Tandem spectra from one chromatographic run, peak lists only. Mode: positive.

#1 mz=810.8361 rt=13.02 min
125.0391[11] 144.1643[14] 147.0233[25] 162.1113[11] 184.1277[100]
190.0533[11] 483.6659[11] 494.7197[17] 510.7108[14] 627.7485[14]
712.8347[15] 749.7462[14] 751.7468[28] 753.8281[12] 807.0911[14]
807.7879[15] 808.8301[26] 810.8304[33]

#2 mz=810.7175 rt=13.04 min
147.0014[16] 149.0091[9] 164.0394[8] 168.0043[8] 184.0999[100]
206.0830[8] 275.1834[8] 528.8487[8] 624.6007[9] 625.5973[11]
627.6387[9] 750.6117[10] 751.6171[8] 752.6458[17] 756.9392[8]
808.7010[21] 808.9647[11] 810.7172[22]

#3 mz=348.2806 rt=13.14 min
106.0848[4] 120.0246[4] 124.1142[6] 125.1128[5] 148.1156[34]
148.1459[6] 149.1162[5] 164.9646[5] 165.1447[9] 182.1343[5]
189.1493[5] 206.1784[5] 230.1839[100] 231.1874[25] 232.1629[5]
279.2007[5] 306.2092[5] 307.1143[5]

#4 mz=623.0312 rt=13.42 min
234.9557[38] 254.9180[40] 333.0857[40] 339.0400[36] 343.9071[45]
415.9695[88] 471.5578[36] 477.9909[52] 485.1742[37] 490.4998[42]
495.8368[37] 504.1798[38] 514.7098[39] 520.7435[36] 522.0098[47]
540.0098[65] 620.2496[47] 623.0375[100]

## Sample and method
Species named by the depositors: Pseudomonas aeruginosa group
Mass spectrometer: maXis
Setting: pH 5
Material: sputum culture in artificial CF medium
Study: WinCF pH Experiments
